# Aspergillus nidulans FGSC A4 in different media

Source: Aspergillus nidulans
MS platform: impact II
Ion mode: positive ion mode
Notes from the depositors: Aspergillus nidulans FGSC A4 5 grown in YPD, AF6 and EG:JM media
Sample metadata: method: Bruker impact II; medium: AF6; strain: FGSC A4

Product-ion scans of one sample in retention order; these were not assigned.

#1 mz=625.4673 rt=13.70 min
133.0804 16
177.1067 19
283.2625 9
285.2026 11
318.2399 15
332.2183 13
334.2347 23
473.2067 17
621.4140 28
622.4189 30
623.3796 393
623.4889 12
623.5264 38
625.4684 999

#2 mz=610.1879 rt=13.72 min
177.1068 117
221.0815 402
266.9974 219
281.0497 337
283.2606 110
299.0594 117
318.2392 692
355.0692 999
356.0698 332
357.0675 227
400.9839 134
415.0367 137
606.4290 728
607.4283 198

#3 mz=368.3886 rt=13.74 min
172.1115 28
194.1109 38
256.2608 341
257.2644 51
280.1504 33
283.2605 165
318.2372 23
319.2422 32
320.2546 292
321.2580 78
324.3246 159
324.3607 36
325.3282 39
368.3882 999

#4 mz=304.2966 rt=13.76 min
196.1086 22
212.2339 999
213.2376 154
214.2409 16
255.1541 33
260.0465 45
262.0446 21
278.0585 34
288.0539 60
301.1242 32
301.1613 119
301.1979 24
302.1635 41
304.2987 189

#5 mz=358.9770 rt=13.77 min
116.0477 999
229.9693 188
231.9669 100
239.9653 301
241.9620 106
313.1975 253
316.2238 133
318.2394 78
355.2822 358
356.2865 130
357.1883 150
357.2235 212
357.2608 366
358.9788 99

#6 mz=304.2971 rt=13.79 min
196.1085 32
212.2336 999
213.2367 185
255.1558 19
262.0461 20
278.0585 57
288.0530 63
290.0523 27
301.1234 50
301.1608 136
301.1964 17
302.1636 28
302.2796 16
304.2988 211

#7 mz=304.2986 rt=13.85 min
212.2335 999
213.2370 158
241.1383 14
260.0474 27
262.0439 15
278.0584 29
280.0562 15
288.0540 52
290.0520 31
301.1237 24
301.1613 85
301.1971 17
302.1686 19
304.2984 185

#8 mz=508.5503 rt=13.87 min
239.2338 74
240.2371 13
256.2610 92
257.2645 17
266.2820 117
267.2853 55
268.2975 999
269.3011 197
270.3053 18
422.4360 13
504.5155 29
505.5186 32
506.5309 985
508.5450 236

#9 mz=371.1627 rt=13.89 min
256.2619 70
283.2616 324
284.2647 67
313.1981 62
321.2598 32
324.3257 152
325.3289 45
368.3880 300
368.4250 999
369.2618 89
369.2977 216
369.3922 89
369.4280 314
371.1624 167

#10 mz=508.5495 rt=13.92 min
239.2337 67
256.2609 88
257.2643 17
266.2819 114
267.2854 49
268.2976 986
269.3010 202
270.3050 18
394.4040 12
408.4204 12
504.5155 26
505.5189 33
506.5311 999
508.5454 312

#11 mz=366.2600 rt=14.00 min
158.9588 206
176.1387 162
226.9484 200
232.0887 272
244.1539 176
318.2397 374
320.2549 999
321.2581 226
324.3257 458
363.1620 460
363.1988 212
364.1654 139
364.2455 198
366.2602 148

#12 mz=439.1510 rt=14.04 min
232.0889 25
357.1461 12
371.1624 999
372.1656 200
373.1619 47
389.1735 39
437.2364 152

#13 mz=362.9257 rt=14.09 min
116.0473 201
158.9590 598
215.0311 75
226.9477 999
265.0484 142
268.2979 204
318.2391 174
320.2546 270
359.2031 218
360.2055 138
360.3624 199
361.1472 144
361.2195 145
361.3654 79

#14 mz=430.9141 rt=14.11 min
158.9591 259
226.9481 124
232.0890 22
309.2770 150
310.2812 33
311.2932 999
312.2964 235
313.2993 37
320.2556 35
371.1625 121
372.1661 27
427.2119 42
428.2138 23
429.3196 604

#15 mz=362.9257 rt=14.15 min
116.0470 323
158.9588 364
226.9476 538
232.0885 144
268.2981 316
318.2392 481
320.2543 999
321.2589 170
324.3628 216
359.2027 451
360.2088 175
360.3614 428
361.1464 265
361.2177 250

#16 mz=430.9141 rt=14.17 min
158.9593 52
232.0887 48
243.0695 34
309.2779 114
311.2931 999
312.2968 195
313.3002 29
320.2555 60
339.3251 46
366.2608 41
371.1627 269
372.1660 60
427.2097 55
429.3196 953

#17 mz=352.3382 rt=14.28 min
164.8683 226
178.8613 548
179.8612 170
180.8606 203
182.8580 144
194.1110 220
222.8524 615
224.8506 533
226.8492 152
240.8629 202
254.8661 477
255.8666 151
349.1819 999
350.1857 157

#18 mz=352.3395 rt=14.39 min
154.9265 108
156.9239 126
158.9227 197
178.8616 762
180.8594 427
182.8582 141
222.8524 999
223.8529 126
224.8504 518
226.8492 198
240.8632 200
242.8610 117
266.8435 165
268.8411 103

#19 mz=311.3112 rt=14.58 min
117.9292 596
139.8660 465
139.9180 844
157.8767 434
164.8675 422
165.1207 782
181.8601 999
183.8556 608
225.8032 395
225.8507 538
243.8607 554
245.8580 453
247.2025 647
256.2591 914

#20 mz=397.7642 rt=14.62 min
180.9451 225
204.8995 259
206.8972 999
208.8946 703
209.8532 230
210.8922 263
211.8532 366
215.1091 155
216.9817 196
237.2160 244
251.1938 149
283.2614 244
317.1419 316
395.2165 238

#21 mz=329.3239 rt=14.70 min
141.9149 100
148.9274 682
149.9475 999
150.9242 310
151.9442 780
152.9460 187
153.9437 531
158.9558 327
242.8509 152
244.7943 213
244.8244 155
246.8232 101
254.8661 153
266.8296 98

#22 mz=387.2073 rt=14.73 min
143.9141 174
149.0189 999
155.1019 236
163.0706 180
168.9790 205
204.9561 258
206.8957 254
206.9539 521
208.9512 628
210.8927 213
211.8536 224
215.9743 351
231.9311 228
274.8448 195

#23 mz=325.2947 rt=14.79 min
141.9539 139
148.9274 703
149.9477 999
150.9247 140
151.9443 376
153.9444 121
174.9878 117
190.9745 153
242.7966 226
244.7940 200
244.8238 153
283.8244 165
285.2755 121
325.2907 216

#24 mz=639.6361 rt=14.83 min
119.0287 526
143.9144 376
171.1528 716
210.0065 409
307.1184 400
309.2922 364
311.3095 683
312.3146 627
313.2892 364
327.8349 461
329.3230 999
507.3188 991
605.4275 732
606.4327 477

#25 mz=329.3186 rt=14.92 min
141.9515 280
148.9271 379
149.9478 999
150.9245 286
151.9446 519
153.9438 424
158.9562 440
174.9877 208
202.8309 164
244.7942 335
244.8259 153
246.8241 200
254.8642 192
262.8054 158

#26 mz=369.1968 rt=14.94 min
141.9153 649
144.9172 837
145.9127 982
159.9264 717
167.9406 640
192.9256 717
192.9597 888
224.9886 683
253.9974 657
256.2593 999
281.0722 657
291.8267 640
293.1145 743
331.8104 666

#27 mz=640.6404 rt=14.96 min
133.0437 57
311.3118 170
327.8222 47
329.3221 165
331.3183 45
405.3230 44
482.2202 46
507.3192 181
508.3224 149
605.4311 299
606.4327 49
607.4343 52
624.4405 43
640.6361 999

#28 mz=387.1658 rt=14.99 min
121.0956 103
149.0185 999
161.1281 116
168.9782 160
170.9769 103
180.9179 110
204.9590 181
214.7815 103
217.9374 103
231.8951 118
247.8882 103
309.0331 123
327.0435 108
371.1995 115

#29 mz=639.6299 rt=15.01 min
311.3124 77
312.3140 22
327.9037 25
329.3214 82
330.3261 23
330.8440 27
371.3192 32
453.7909 19
466.7468 20
507.3206 96
508.3191 24
578.9049 18
605.4271 87
639.6309 999

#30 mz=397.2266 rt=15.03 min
123.9469 497
135.1104 486
141.9566 546
141.9654 508
154.9967 470
157.9297 710
184.0122 491
200.8632 557
213.8741 672
217.8572 557
225.8618 562
313.0258 693
315.1251 497
317.1460 999

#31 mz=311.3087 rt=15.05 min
181.8599 230
209.8549 737
211.8519 441
225.8497 999
227.8465 403
243.8613 677
245.8577 570
253.8571 716
254.8663 395
255.8561 398
256.2601 434
261.8724 354
271.8564 607
272.0180 342

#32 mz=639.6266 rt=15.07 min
119.0303 492
133.0440 338
143.1195 242
157.1359 314
199.1824 223
259.2430 249
311.3085 589
329.3201 999
330.3243 317
347.3375 263
371.3161 370
372.3163 195
444.7151 284
606.4327 190

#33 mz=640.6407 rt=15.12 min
304.2580 48
311.3119 159
312.3146 84
329.3216 134
330.3240 105
348.8421 34
371.3117 58
387.3065 51
505.7831 35
507.3169 92
605.4310 116
606.4324 135
623.4375 35
640.6340 999

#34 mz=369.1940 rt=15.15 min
143.9837 435
169.9838 538
193.9267 579
195.9116 400
197.8537 359
202.9523 692
210.0040 574
214.8097 353
215.9733 343
224.9915 466
248.8563 348
253.9973 999
255.8281 410
333.7679 353

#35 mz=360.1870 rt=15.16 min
139.9175 470
141.9161 500
158.9557 854
182.9431 440
229.8436 397
234.7627 496
254.8649 347
255.8265 334
257.8577 334
275.0700 486
287.8896 344
319.0599 999
321.0601 360
323.0589 457

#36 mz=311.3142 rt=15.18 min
209.8564 355
225.8499 266
227.8640 299
243.8616 406
245.8581 290
254.8649 518
256.2601 295
271.8575 999
272.0165 263
272.8759 225
273.8554 386
289.8687 302
291.8649 247
309.1299 200

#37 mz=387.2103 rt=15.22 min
149.0183 999
158.9564 113
167.0301 119
198.9602 107
202.8503 114
213.8779 97
214.8358 103
219.8428 117
222.9185 98
223.8392 90
281.0369 104
286.8825 97
309.0318 122
327.0477 137

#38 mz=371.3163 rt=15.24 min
165.0878 392
192.9559 849
195.9550 999
196.9627 546
209.8544 377
211.9251 419
212.0476 419
215.9737 864
227.1230 826
253.9965 796
282.0641 511
282.8623 427
287.8522 377
368.3887 991

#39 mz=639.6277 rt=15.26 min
119.0286 314
133.0438 469
149.0400 329
157.1353 288
185.1671 177
227.2156 201
309.2960 174
310.1588 183
311.3117 999
329.3216 977
330.3235 330
371.3161 238
605.4355 196
606.4276 175

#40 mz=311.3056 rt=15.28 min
209.8562 196
225.8514 287
243.8616 361
245.8597 215
253.8582 325
254.8675 280
256.2613 438
265.8599 196
270.0206 323
271.8567 999
272.8774 203
273.8544 382
289.8679 583
291.8657 315

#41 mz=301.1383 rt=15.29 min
128.0141 239
143.8537 439
170.8636 276
171.8310 273
172.8575 999
173.8277 287
173.8635 229
190.8671 431
194.9360 436
200.8653 452
215.8207 897
217.8171 392
218.8427 279
235.8288 250

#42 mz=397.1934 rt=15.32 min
195.1184 389
206.8972 307
266.1675 372
310.1567 864
313.0264 369
317.1436 625
319.1615 999
335.1913 584
337.1686 470
354.1328 330
354.1510 330
355.1817 314
366.1953 287
378.1982 362

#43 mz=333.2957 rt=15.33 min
149.9477 246
151.9449 211
158.9570 999
246.8589 125
248.8220 148
266.8344 103
270.8372 175
271.8568 99
272.8669 147
288.8313 96
290.8592 106
292.8261 155
311.8586 169
331.2228 200

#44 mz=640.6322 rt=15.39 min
133.0441 391
157.1382 195
171.1511 200
199.1829 300
225.0412 261
241.2300 222
309.1494 437
311.3102 999
329.3231 845
330.3235 210
338.1853 210
387.3091 274
605.4312 474
606.4308 257

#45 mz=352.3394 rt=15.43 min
133.9237 570
139.9195 669
160.9506 429
172.8580 879
178.8627 649
179.8602 455
181.1286 439
182.8678 555
215.8183 685
222.8522 805
227.1970 999
246.8607 528
254.8634 497
266.8441 460

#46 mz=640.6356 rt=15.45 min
311.3103 124
329.3239 164
330.3239 80
371.3143 82
405.3243 55
507.3164 48
508.3184 39
560.6420 38
603.6436 40
605.4295 156
606.4260 39
607.4325 45
623.4382 43
640.6352 999

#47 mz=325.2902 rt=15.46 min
148.9277 465
149.9473 458
151.9448 458
174.9872 525
242.7970 436
244.7945 599
246.8217 295
260.8085 383
279.0907 843
282.2751 362
285.2766 801
285.8246 285
311.3128 367
325.2909 999

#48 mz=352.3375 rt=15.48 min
158.9232 458
158.9545 573
180.8608 505
181.1293 741
186.9578 384
189.1623 463
200.8669 400
203.1761 368
204.8264 400
222.8553 725
224.8518 573
226.8501 379
240.8640 999
281.1994 363

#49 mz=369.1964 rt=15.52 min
129.0499 402
155.9826 471
165.0868 683
181.0227 398
195.9538 489
201.8593 432
215.9754 489
227.1256 818
240.0764 523
253.9963 999
254.0930 432
255.0023 441
308.1428 463
355.0630 420

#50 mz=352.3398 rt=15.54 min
128.9265 518
178.8613 571
179.9581 513
197.9418 486
211.1385 476
211.1815 565
222.8536 999
226.8488 428
227.1994 793
240.8643 550
249.8364 423
250.7784 439
250.8689 433
266.8504 491

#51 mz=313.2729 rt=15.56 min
209.8543 285
211.8512 250
225.8497 557
243.8618 462
256.2602 999
261.8714 399
271.8568 899
272.0032 221
273.8548 777
275.8543 429
279.2313 490
289.8670 552
291.8628 330
293.8605 318

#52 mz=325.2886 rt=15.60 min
149.9481 193
174.9871 642
183.0968 264
242.7963 307
244.8234 205
260.8074 557
279.0914 355
283.2783 164
283.8244 313
285.2773 736
285.8517 207
293.8949 169
311.3110 147
325.2885 999

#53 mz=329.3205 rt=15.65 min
148.9283 721
151.9438 400
153.9429 370
158.9568 321
174.9859 999
244.7975 461
246.8239 348
246.8562 351
247.7989 376
250.9989 339
253.9972 394
270.2779 599
285.2762 922
286.2789 449

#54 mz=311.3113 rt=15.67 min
158.9569 516
211.8529 470
225.8494 527
243.8615 970
245.8558 443
254.8646 391
256.2625 874
271.8567 999
272.8775 758
273.8547 424
279.2308 496
289.8681 520
291.8653 610
309.1280 654

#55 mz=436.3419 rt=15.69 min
141.9529 246
169.9990 220
198.0288 229
212.0463 360
226.0601 341
240.0765 454
254.0930 652
258.8867 200
262.8559 197
268.1077 243
310.1575 999
311.1598 327
338.1885 305
397.1905 223

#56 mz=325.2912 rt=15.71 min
141.9145 219
151.9459 260
172.1308 213
177.8649 409
182.0899 210
183.0298 205
190.8359 213
200.8322 248
202.8688 263
215.8093 237
218.8400 631
222.9848 207
260.8056 324
279.0915 999

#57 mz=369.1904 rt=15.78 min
129.0472 158
155.9812 145
186.0099 125
187.9956 153
195.9556 118
207.0978 120
215.9738 214
227.1241 999
228.1281 99
240.0748 97
254.0938 123
286.0426 106
307.8232 125
335.1893 97

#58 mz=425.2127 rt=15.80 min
169.9978 246
248.8552 272
282.2785 414
310.1578 527
338.1904 999
339.1945 320
346.1342 401
347.1931 522
359.2079 215
384.1636 248
387.2075 211
388.2176 431
405.1729 237
406.2302 274

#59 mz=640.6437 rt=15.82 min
129.1039 289
133.0435 300
143.1223 264
149.0389 289
157.1352 304
171.1509 404
185.1660 239
311.3109 999
329.3229 656
330.3272 370
492.8322 296
507.3194 327
605.4252 212
607.4264 227

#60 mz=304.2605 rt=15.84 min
117.9337 475
128.8664 634
168.9730 325
172.8573 999
180.9053 340
190.8657 704
195.9430 350
197.1320 335
200.8645 609
215.8217 739
220.8595 360
235.8333 380
242.2439 365
284.2942 704

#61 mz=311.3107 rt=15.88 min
135.0757 331
140.0622 321
142.9609 504
162.8269 415
164.8680 999
168.8638 455
177.0840 321
181.9990 336
202.8708 470
207.8306 475
210.9244 317
219.8677 391
225.8491 317
256.2604 791

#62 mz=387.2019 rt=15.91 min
129.0479 163
147.0600 229
149.0181 999
167.0292 368
172.1288 224
195.9557 133
198.9020 180
241.1775 233
250.8648 138
259.1894 140
309.0314 250
336.1909 136
343.1613 143
344.1890 195

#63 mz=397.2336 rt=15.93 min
169.9979 513
195.1182 655
240.0765 895
268.1080 493
271.1521 457
308.1611 435
310.1580 999
311.1608 496
313.1675 661
317.1447 791
319.1594 967
335.1910 571
337.1723 480
360.1859 671

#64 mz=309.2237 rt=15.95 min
209.8544 415
225.8510 406
228.8534 418
230.8518 296
243.8610 999
250.9436 282
254.8663 660
265.8238 849
271.8571 878
272.8772 819
277.2169 302
289.8686 610
290.8876 579
307.1878 423

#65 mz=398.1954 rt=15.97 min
113.9696 426
136.9158 401
154.9978 460
169.9985 779
183.0288 377
188.0112 421
198.8663 480
226.9076 475
251.1981 480
253.9975 401
287.8386 397
301.1528 548
307.7728 387
317.1431 999

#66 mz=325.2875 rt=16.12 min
155.0999 290
199.9715 281
221.2221 300
242.7966 708
243.8043 330
244.7923 431
244.8247 480
246.8202 290
250.0394 274
260.8069 702
262.8044 457
279.0920 868
285.2784 428
325.2903 999

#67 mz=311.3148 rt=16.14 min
123.1117 339
133.0580 330
145.9252 425
164.8681 582
168.8652 392
172.9702 318
185.8873 305
191.0099 322
198.9615 301
202.8733 314
223.8470 310
246.8993 590
256.2619 999
272.0189 376

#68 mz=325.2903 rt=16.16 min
145.9236 180
171.9675 160
174.8863 173
198.8066 237
205.8517 232
205.9336 167
206.8422 160
207.8265 427
247.2322 209
270.1515 206
279.0927 999
280.0918 265
284.2946 283
323.1141 183

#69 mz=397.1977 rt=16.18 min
184.0131 533
198.0312 300
204.8991 326
266.1685 504
310.1554 699
311.1671 367
313.1666 565
319.1602 999
326.0873 358
337.1756 451
347.1879 384
353.8274 507
356.0677 644
378.1969 297

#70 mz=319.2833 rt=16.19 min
141.9520 325
158.9583 220
168.9366 169
172.1264 162
172.8555 134
185.8895 152
230.8866 154
236.8318 237
247.8567 209
256.2594 999
257.2646 331
259.8830 188
267.0645 164
279.0907 719

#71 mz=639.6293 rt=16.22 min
119.0301 293
143.1201 167
178.9970 200
185.1706 164
199.1831 227
259.2418 181
309.2964 177
311.3102 999
312.3144 214
313.2895 188
329.3218 417
330.3238 162
387.3129 176
605.4269 289

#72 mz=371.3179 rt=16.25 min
129.0492 543
150.9172 448
155.9811 705
165.9419 507
169.9830 470
170.9075 543
188.9625 536
201.8617 595
212.0349 470
215.0194 668
228.0161 610
246.9022 654
253.9946 999
312.0750 551

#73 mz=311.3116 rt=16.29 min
146.9124 234
164.8686 457
168.9549 224
172.8552 227
181.8591 393
184.9886 217
210.8746 227
212.8621 257
213.0377 244
219.1716 271
221.9099 234
227.8801 349
256.2602 999
268.2983 261

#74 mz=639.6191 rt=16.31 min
133.0438 273
149.0392 269
194.1108 329
311.3120 999
313.3145 238
329.3227 624
330.3247 310
331.3023 201
387.3070 312
507.3174 269
508.3210 236
605.4321 889
606.4347 608
623.4395 180

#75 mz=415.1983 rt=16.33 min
149.0178 450
211.1413 299
233.1247 208
262.8530 177
268.2651 164
271.1515 479
272.1557 345
310.1585 338
340.8294 160
371.7822 162
374.1705 175
378.1937 164
397.2958 255
413.2670 999

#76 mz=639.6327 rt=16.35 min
149.0408 31
311.3117 69
312.3117 16
329.3225 138
330.3251 17
371.3166 26
372.3205 13
405.3197 29
507.3216 47
509.3237 32
605.4290 74
606.4253 33
623.4353 15
639.6318 999

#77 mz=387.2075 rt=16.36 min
129.0481 153
149.0180 999
167.0292 384
211.1391 88
227.1244 126
241.1752 136
243.9644 79
282.2764 81
303.0403 83
321.8424 79
329.1734 101
343.1890 122
344.1910 79
371.2273 83

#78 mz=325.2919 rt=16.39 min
148.9271 202
149.9480 379
155.1017 316
174.9881 425
205.1037 355
226.8709 223
242.7967 630
244.7943 444
247.2386 270
260.8080 281
279.0917 999
285.2780 262
307.2092 239
325.2928 483

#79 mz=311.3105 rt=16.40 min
123.0743 326
154.9968 272
155.9800 355
158.9554 268
164.8699 326
169.0140 268
172.8587 602
179.1395 305
186.8924 339
196.8574 309
200.8636 318
201.8905 309
210.8662 289
256.2591 999

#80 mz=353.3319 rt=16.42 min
171.1515 38
185.1672 44
199.1837 39
213.2013 35
227.2165 33
241.2312 52
255.2471 34
309.2957 61
311.3114 999
312.3146 209
313.3134 34
329.3222 873
330.3249 252
331.3255 35

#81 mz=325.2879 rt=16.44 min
174.9867 533
183.0974 486
195.1160 189
242.7974 294
244.7931 311
248.8538 219
252.8715 203
253.9947 212
260.8100 231
279.0916 897
283.8248 317
285.2773 999
303.2879 240
325.2911 938

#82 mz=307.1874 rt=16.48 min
172.8564 958
190.8692 999
200.8636 541
217.8550 389
227.1967 555
235.8665 454
254.8665 395
262.8585 531
265.8254 576
272.8784 579
276.8916 385
280.8717 711
303.2784 541
304.2628 583

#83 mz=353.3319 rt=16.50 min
127.0875 317
157.1356 209
213.1998 208
227.2145 158
241.2315 170
245.2264 138
255.2479 206
259.2430 158
281.2653 190
283.2793 150
311.3105 964
312.3130 255
329.3221 999
330.3260 170

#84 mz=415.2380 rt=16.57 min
149.0185 839
159.9238 312
168.0050 268
190.8684 332
201.9854 316
211.1418 999
241.0122 280
273.8424 280
279.0496 284
281.1218 284
295.1963 296
303.0297 296
317.1343 304
372.1704 336

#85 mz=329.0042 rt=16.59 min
155.9801 310
169.9959 430
170.9230 350
172.8583 604
225.8379 400
227.8821 450
234.0147 435
235.8341 595
236.8390 430
244.7923 420
249.8299 350
270.2751 999
280.0967 475
308.1895 360

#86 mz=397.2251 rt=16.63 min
141.9531 865
184.0122 767
195.1195 722
212.0437 589
227.1970 571
254.0923 633
310.1579 531
311.1639 937
312.1675 558
315.1602 718
319.1617 999
337.1746 549
356.0659 674
377.3285 518

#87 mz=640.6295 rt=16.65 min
119.0291 122
133.0445 249
143.1216 129
149.0398 276
157.1346 133
175.1480 134
181.1905 129
199.1837 239
227.2158 220
309.2967 166
311.3111 999
312.3159 152
329.3213 788
387.3120 127

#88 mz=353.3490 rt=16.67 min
139.1058 803
155.9801 999
158.9557 615
171.9675 608
181.1303 478
181.8555 463
205.8464 507
210.0032 434
224.8524 485
226.0475 666
285.2603 456
294.9449 521
336.1925 514
337.1972 695

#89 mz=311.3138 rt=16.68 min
153.9518 335
160.9850 274
170.0184 283
173.0547 265
186.9473 265
187.8718 297
190.0137 270
200.8542 321
210.8755 321
225.8495 543
227.8788 316
237.8365 288
256.2597 999
257.2638 423

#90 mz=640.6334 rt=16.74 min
119.0283 239
133.0443 356
144.1234 166
149.0388 185
222.0051 157
241.2294 263
251.2725 188
307.1187 190
311.3109 792
312.3110 387
329.3224 999
330.3254 251
605.4251 272
640.6316 218

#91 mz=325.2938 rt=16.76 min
142.0653 196
153.9071 235
162.8275 254
172.8661 235
180.8639 240
183.9624 155
201.0450 395
202.8298 226
207.8373 174
208.8530 177
212.0032 166
263.0310 177
279.0917 999
284.2917 240
